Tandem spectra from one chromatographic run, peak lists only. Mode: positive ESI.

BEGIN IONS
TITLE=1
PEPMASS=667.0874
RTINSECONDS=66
252.957 5
331.955 3
386.067 4
455.927 3
455.984 3
477.990 5
539.965 7
540.006 11
621.911 7
621.957 5
622.030 100
623.024 18
END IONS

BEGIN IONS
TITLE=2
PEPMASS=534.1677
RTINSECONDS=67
136.061 100
137.061 5
144.067 5
153.040 20
178.075 9
232.079 7
232.114 5
250.093 97
252.112 6
318.104 5
331.215 6
358.967 5
END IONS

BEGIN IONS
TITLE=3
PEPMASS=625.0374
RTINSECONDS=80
289.945 1
331.953 2
351.961 1
393.968 3
413.976 2
415.976 2
455.990 3
475.993 4
477.990 7
478.998 1
540.007 14
541.002 2
558.017 4
622.030 100
623.032 27
END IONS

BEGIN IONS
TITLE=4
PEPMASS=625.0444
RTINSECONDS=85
291.937 1
331.955 2
351.959 1
393.972 3
413.979 3
415.976 2
455.987 3
475.994 3
477.990 6
540.007 11
541.011 3
542.010 1
558.018 5
622.030 100
623.033 26
END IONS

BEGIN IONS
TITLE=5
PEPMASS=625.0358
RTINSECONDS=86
289.946 1
331.953 1
351.960 2
393.970 3
413.974 2
415.969 3
455.987 4
457.984 1
475.991 3
477.987 6
540.006 15
541.010 2
558.019 4
622.029 100
622.948 1
623.033 26
END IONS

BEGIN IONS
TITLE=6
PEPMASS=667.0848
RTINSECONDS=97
127.010 4
145.049 5
227.107 4
244.085 4
266.064 4
395.028 4
514.002 4
540.014 10
558.034 4
621.934 4
622.028 100
623.019 13
623.872 3
624.019 3
END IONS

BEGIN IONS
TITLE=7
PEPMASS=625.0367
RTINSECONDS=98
291.940 1
331.957 1
351.960 1
373.966 1
393.969 5
413.983 3
415.976 3
455.989 4
457.985 1
475.997 4
477.987 6
540.009 17
541.009 3
558.019 5
559.021 1
622.030 100
623.034 28
END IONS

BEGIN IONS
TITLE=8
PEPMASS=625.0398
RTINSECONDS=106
289.942 2
329.958 1
331.954 2
351.960 2
353.957 1
393.972 5
413.974 3
415.972 3
455.988 3
457.986 2
475.991 3
477.990 6
478.990 1
540.007 14
541.010 3
558.018 5
622.029 100
623.031 27
END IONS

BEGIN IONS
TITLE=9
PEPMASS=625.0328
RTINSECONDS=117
331.950 1
351.964 1
393.972 2
413.977 2
415.975 3
455.984 3
475.998 2
477.991 5
478.995 1
540.006 14
541.005 2
558.020 5
622.031 100
622.969 1
623.033 24
END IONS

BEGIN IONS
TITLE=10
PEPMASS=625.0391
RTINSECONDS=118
245.935 1
329.959 1
331.957 2
351.959 1
393.968 3
413.978 2
415.971 3
455.986 3
457.979 1
475.993 5
477.992 5
478.989 1
540.005 14
541.012 3
558.017 5
621.899 1
622.029 100
623.031 31
END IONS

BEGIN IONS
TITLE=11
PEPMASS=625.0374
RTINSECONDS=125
245.934 1
289.944 1
331.954 2
351.957 1
393.969 4
413.977 2
415.970 2
455.990 2
475.994 3
477.989 8
478.989 1
540.007 14
541.004 3
558.014 4
622.029 100
623.033 27
END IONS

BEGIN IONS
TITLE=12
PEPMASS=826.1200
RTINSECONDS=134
146.058 5
188.028 3
188.071 71
189.077 6
205.096 27
206.108 3
621.917 4
622.031 100
623.033 15
624.033 4
644.005 4
676.210 3
END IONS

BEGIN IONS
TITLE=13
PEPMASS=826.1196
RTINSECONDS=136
132.076 1
143.072 1
159.089 1
188.070 70
189.075 3
205.096 23
206.099 2
223.095 1
303.134 1
405.114 1
445.008 1
622.028 100
623.030 15
624.030 4
645.046 1
822.035 1
END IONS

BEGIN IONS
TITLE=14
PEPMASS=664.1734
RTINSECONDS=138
97.029 7
136.052 10
157.111 6
164.808 6
173.034 6
175.048 7
176.064 7
177.034 17
184.094 6
216.076 7
231.042 16
233.068 7
254.068 7
261.123 12
264.073 6
293.104 10
294.100 7
295.110 10
335.083 8
360.102 6
419.136 11
437.156 85
438.151 6
491.176 9
503.171 7
527.287 7
535.142 13
566.195 61
567.198 11
568.175 15
589.151 6
621.887 6
621.972 6
622.030 100
623.038 14
664.169 18
END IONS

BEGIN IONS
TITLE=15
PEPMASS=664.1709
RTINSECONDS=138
130.044 5
136.065 5
142.089 5
159.060 19
175.056 6
177.031 24
181.044 5
184.097 13
199.079 6
231.044 19
259.111 16
288.060 7
293.100 41
294.063 5
295.087 6
306.070 5
325.105 6
335.086 9
357.090 12
359.107 7
419.144 7
437.149 100
438.076 5
438.152 25
439.147 11
491.166 7
505.169 5
535.115 15
548.193 11
566.197 88
567.197 26
568.190 17
589.130 7
622.025 78
623.041 13
664.176 25
END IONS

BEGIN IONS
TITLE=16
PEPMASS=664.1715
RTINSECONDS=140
142.085 6
147.061 6
159.058 12
175.056 9
177.030 28
181.049 4
183.043 5
184.096 12
188.072 4
231.046 20
254.061 11
259.110 15
261.125 13
262.128 5
288.064 7
293.097 45
294.100 5
295.096 4
306.076 6
335.088 10
357.087 10
359.097 8
437.082 9
437.152 100
438.157 16
439.154 18
503.163 7
535.119 11
536.137 5
548.183 11
566.195 86
567.199 24
568.192 11
622.032 43
647.164 4
664.174 14
END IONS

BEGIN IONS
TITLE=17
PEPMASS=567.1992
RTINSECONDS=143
145.058 4
155.085 4
156.076 5
180.087 14
194.109 14
237.049 11
309.050 4
313.140 100
314.144 31
315.143 4
331.133 5
331.153 7
371.201 4
END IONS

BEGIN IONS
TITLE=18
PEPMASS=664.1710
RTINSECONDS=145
142.086 4
159.059 6
177.032 28
184.096 9
209.003 4
231.042 15
254.059 8
259.110 14
261.125 12
288.063 6
293.097 46
294.099 6
295.093 6
306.074 4
325.098 7
335.082 7
357.089 5
359.101 5
419.139 4
437.150 100
438.153 23
439.149 9
491.159 8
492.168 3
503.160 6
535.126 12
536.134 3
548.181 10
549.179 3
566.191 83
567.196 23
568.187 10
569.193 4
589.133 4
622.027 10
664.171 14
END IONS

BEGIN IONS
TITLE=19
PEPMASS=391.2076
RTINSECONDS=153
86.095 7
95.083 5
98.098 5
108.081 4
110.077 4
128.105 4
129.105 4
130.053 4
136.074 6
138.056 5
141.067 4
150.085 4
164.108 6
170.084 4
180.082 4
184.105 5
185.102 4
194.110 12
197.103 4
203.096 5
209.134 4
212.126 13
214.139 4
230.140 100
231.139 10
232.142 5
242.101 8
248.142 4
272.909 4
273.953 4
281.111 5
307.159 11
317.981 4
355.182 18
END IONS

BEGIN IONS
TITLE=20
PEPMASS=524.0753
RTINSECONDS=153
133.053 6
136.042 18
136.063 100
137.077 6
145.052 15
178.074 7
179.050 10
182.126 7
284.041 5
293.096 6
347.011 16
348.075 7
456.735 5
481.962 14
491.080 5
499.968 14
518.029 7
END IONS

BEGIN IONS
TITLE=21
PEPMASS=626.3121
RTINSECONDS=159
133.055 5
155.073 13
157.099 5
171.117 7
186.944 5
199.111 5
208.961 6
226.154 5
227.107 5
238.115 5
256.125 7
258.103 5
269.936 6
274.139 6
309.134 5
310.166 5
311.168 7
312.940 5
331.960 9
335.173 6
336.952 6
351.969 6
373.958 5
384.046 5
415.964 7
437.981 5
454.228 5
476.995 9
540.006 6
541.008 36
542.023 8
560.027 7
622.028 26
623.031 100
624.031 44
626.315 10
END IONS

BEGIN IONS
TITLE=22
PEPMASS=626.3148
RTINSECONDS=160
123.008 6
136.074 8
137.064 5
181.096 9
185.092 8
190.977 5
199.108 8
209.038 6
212.103 7
228.138 5
244.132 5
247.935 5
269.944 5
274.133 12
275.139 8
297.159 6
310.163 5
335.169 22
353.964 5
354.187 6
415.976 6
435.652 7
476.995 7
478.994 11
520.999 6
540.003 7
541.004 13
541.043 7
541.994 5
559.015 7
560.011 6
622.031 10
623.032 100
623.993 6
624.040 35
626.311 16
END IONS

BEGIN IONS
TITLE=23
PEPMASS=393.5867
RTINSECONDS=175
136.062 100
137.065 5
172.089 2
178.073 5
210.103 1
214.092 1
216.031 2
216.077 1
218.094 2
219.075 1
226.095 1
227.107 1
232.082 6
243.086 14
244.082 1
250.094 1
254.128 1
267.090 1
270.120 1
297.096 2
298.118 2
316.134 1
323.116 2
330.059 2
334.091 3
341.125 12
342.121 1
348.070 5
351.074 1
352.105 1
359.136 7
360.134 1
378.087 1
END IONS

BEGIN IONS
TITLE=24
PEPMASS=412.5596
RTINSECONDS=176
102.056 4
104.050 4
110.070 6
129.100 12
136.062 100
137.063 13
143.078 5
146.065 4
172.956 7
180.101 4
185.094 4
188.090 4
194.115 4
212.132 5
242.082 4
246.183 4
251.092 4
270.979 4
272.130 6
281.153 4
299.052 8
303.216 4
306.962 4
307.155 4
313.180 4
334.118 4
335.067 10
344.170 4
348.063 5
348.910 4
349.073 5
359.066 8
379.010 7
397.025 14
397.088 4
398.027 6
END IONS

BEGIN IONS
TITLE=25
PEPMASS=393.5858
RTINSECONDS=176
99.043 1
136.061 100
137.063 10
148.061 2
159.086 2
172.089 2
178.070 4
179.066 1
200.084 2
214.095 2
216.026 1
216.076 1
218.090 1
224.116 1
227.114 1
232.082 6
242.080 2
243.087 13
244.091 2
250.092 1
252.114 1
254.130 2
257.101 1
267.094 1
280.114 2
285.102 2
323.114 4
330.059 2
334.102 2
341.121 8
342.125 2
348.070 3
351.069 2
359.136 8
360.137 1
378.084 1
END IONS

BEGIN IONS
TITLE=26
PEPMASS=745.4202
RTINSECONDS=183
98.061 7
126.062 6
138.091 5
185.095 5
201.102 6
214.127 5
215.087 5
239.152 7
248.125 9
250.156 5
254.154 7
317.150 10
348.998 6
357.203 5
382.207 6
399.177 6
399.216 5
399.256 5
399.662 6
400.239 7
454.284 5
460.094 5
462.483 5
612.816 6
617.368 5
665.095 5
745.417 100
END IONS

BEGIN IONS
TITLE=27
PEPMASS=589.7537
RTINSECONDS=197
102.056 17
104.050 9
133.033 8
150.059 41
179.074 7
187.057 8
213.090 7
226.121 8
233.098 11
243.098 98
244.101 17
251.104 71
252.107 12
271.139 14
286.143 17
314.101 9
314.134 100
315.140 11
340.132 8
371.101 7
384.143 7
385.170 58
386.190 10
402.161 8
419.158 9
455.183 9
456.218 36
457.205 17
503.207 11
524.201 10
526.756 7
527.246 17
529.255 8
584.247 7
584.283 12
587.374 10
END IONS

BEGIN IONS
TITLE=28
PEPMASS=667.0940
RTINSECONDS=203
84.043 5
143.113 10
145.049 5
147.077 5
157.145 5
158.046 4
169.101 6
171.107 11
179.054 5
187.072 10
189.087 5
213.123 5
227.065 7
258.115 6
262.106 5
264.132 5
288.121 7
298.102 5
303.184 4
316.120 33
317.107 5
319.110 5
352.110 5
355.123 5
387.148 8
388.157 5
389.241 6
398.879 5
484.239 6
500.280 5
556.205 5
617.305 4
621.349 5
622.033 100
623.038 14
624.032 6
END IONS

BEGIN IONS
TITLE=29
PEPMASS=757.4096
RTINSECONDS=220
86.094 2
110.068 2
129.101 3
133.060 4
141.068 2
157.096 2
171.112 4
171.147 2
185.091 16
185.163 5
186.100 3
199.142 2
213.158 6
215.139 5
225.154 2
243.136 8
244.090 6
256.132 4
256.163 23
257.171 4
259.107 2
262.102 8
270.178 4
272.162 2
284.159 100
285.167 10
286.165 4
325.175 2
342.204 5
375.186 7
383.226 80
384.229 10
474.255 4
496.302 13
497.316 3
625.336 3
END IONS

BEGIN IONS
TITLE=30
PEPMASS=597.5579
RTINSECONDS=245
116.075 3
120.080 22
129.102 25
132.081 5
171.113 6
176.105 7
177.095 4
178.108 4
181.095 5
195.115 3
199.104 6
201.123 5
203.109 4
216.098 4
221.128 100
222.128 23
226.121 10
226.154 19
227.124 5
229.127 3
244.130 11
249.124 14
250.132 3
276.172 6
277.121 6
277.170 4
328.159 4
331.162 16
373.221 6
376.187 4
377.207 3
459.249 5
463.741 3
474.270 5
506.225 5
574.283 7
END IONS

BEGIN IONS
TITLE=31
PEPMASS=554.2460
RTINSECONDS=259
126.019 6
147.999 3
161.136 3
203.182 4
208.053 3
223.158 3
235.113 3
319.246 4
333.092 3
337.249 10
341.020 3
355.267 9
404.140 3
480.277 5
500.216 4
504.195 3
518.226 18
519.215 3
536.234 29
537.231 10
538.233 4
546.227 3
554.245 100
END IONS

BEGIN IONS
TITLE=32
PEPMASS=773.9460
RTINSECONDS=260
126.023 5
337.253 3
355.265 3
450.269 1
462.266 19
463.269 7
464.271 3
480.277 100
481.280 32
482.279 8
483.275 2
498.287 23
499.292 8
500.293 2
501.285 1
516.298 8
517.311 1
END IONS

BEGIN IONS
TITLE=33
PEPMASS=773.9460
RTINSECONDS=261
126.021 7
319.236 1
337.251 4
355.263 4
356.267 3
450.270 2
462.266 22
463.270 9
464.270 3
480.278 100
481.279 27
482.274 9
483.284 2
498.289 25
499.214 1
499.290 7
500.285 3
516.298 9
517.309 3
518.294 1
END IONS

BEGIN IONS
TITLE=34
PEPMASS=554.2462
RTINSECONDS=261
104.053 5
120.084 5
126.022 7
127.025 6
129.106 5
130.053 5
148.007 9
157.092 4
161.132 7
175.148 5
185.092 4
241.197 5
282.162 5
309.267 5
337.255 8
374.274 5
472.262 5
480.281 6
500.215 6
518.228 18
519.219 15
534.207 8
536.187 11
536.238 70
537.241 18
538.226 5
554.248 100
END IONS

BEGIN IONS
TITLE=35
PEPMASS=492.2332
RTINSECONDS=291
83.061 5
85.011 6
86.989 6
102.039 6
105.001 42
107.000 5
112.027 6
113.005 16
113.135 8
116.015 15
118.016 5
129.067 9
130.032 58
131.021 7
144.012 54
148.042 69
149.044 9
158.029 6
162.024 15
196.041 24
199.108 5
214.059 5
216.032 100
217.124 5
233.057 8
234.044 39
235.042 5
260.141 6
260.170 38
261.173 6
305.081 10
363.188 9
371.199 6
389.210 6
417.204 22
418.204 15
END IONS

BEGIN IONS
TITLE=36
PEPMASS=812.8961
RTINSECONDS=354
84.043 13
86.096 19
101.070 11
110.070 27
120.081 100
129.103 45
130.052 10
130.069 21
132.078 10
136.074 33
159.091 21
169.134 9
171.106 14
183.147 18
184.073 59
197.127 10
199.107 18
203.104 11
207.117 13
217.139 11
226.085 9
227.099 10
227.172 9
228.107 11
229.115 11
230.153 12
244.136 9
253.120 10
256.141 10
286.139 8
287.128 11
288.132 9
300.152 9
343.168 12
387.167 9
599.321 10
END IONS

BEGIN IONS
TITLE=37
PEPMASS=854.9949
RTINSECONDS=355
84.038 8
102.057 8
103.057 13
120.080 100
129.100 12
130.064 9
136.077 50
141.066 10
159.092 14
177.097 11
184.070 9
187.108 11
201.123 18
207.121 14
215.139 11
216.139 8
217.089 9
226.119 13
235.109 10
252.096 8
279.115 9
300.140 8
355.144 8
400.218 10
434.232 12
443.191 9
447.239 8
451.200 9
452.246 11
488.219 9
502.229 8
578.304 8
588.384 8
599.327 8
641.313 8
798.407 8
END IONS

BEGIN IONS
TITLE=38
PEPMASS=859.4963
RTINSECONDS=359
104.054 2
110.070 7
119.083 5
120.082 11
121.087 4
129.102 5
130.063 4
136.076 12
183.147 3
185.096 4
186.122 2
195.111 2
197.132 3
199.105 3
201.121 3
226.119 3
227.103 3
228.128 2
230.085 3
235.153 3
242.154 3
243.134 3
244.097 2
245.081 3
251.144 3
276.173 3
277.148 2
282.141 2
297.160 2
328.125 2
384.226 2
437.194 100
438.198 32
439.203 7
482.272 2
533.303 3
END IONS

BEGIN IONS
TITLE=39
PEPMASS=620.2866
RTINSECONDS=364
125.989 3
131.088 4
143.084 3
247.927 4
248.981 3
274.930 4
285.950 4
289.944 8
290.008 3
290.926 5
292.925 3
311.944 6
331.954 13
333.949 6
351.960 5
353.960 4
359.256 8
371.968 4
391.976 3
393.973 16
394.971 3
411.977 3
413.976 14
415.976 11
416.963 3
455.988 19
457.986 5
475.999 20
476.991 3
477.989 39
478.992 5
494.007 3
539.875 5
540.007 100
541.010 8
558.020 27
END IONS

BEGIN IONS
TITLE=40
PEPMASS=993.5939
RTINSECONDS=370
104.106 16
120.085 3
121.084 3
130.102 3
158.087 2
159.086 2
173.144 2
175.059 2
184.074 11
185.077 3
186.074 2
192.107 3
193.096 2
205.067 2
217.101 3
226.079 2
245.120 3
258.148 3
261.124 2
325.136 2
358.224 2
361.275 3
435.174 2
472.215 2
518.329 4
522.226 2
524.316 3
540.311 3
541.332 2
542.326 100
543.327 25
544.324 8
546.289 2
564.310 2
570.218 2
850.402 2
END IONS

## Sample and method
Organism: Mus musculus
Mass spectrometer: maXis
Sample: method: C18 reverse phase, ESI positive, maXis Impact HD; extract: methanol-water (7:3); background: antibiotic treated (ampicillin, vancomycin, neomycin, metronidazole); treatment: vehicle gavage; material: liver; health: healthy
Dataset: Antibiotic Mice All Tissue
Keywords: Antibiotics, Bile Acids, Mice tissue
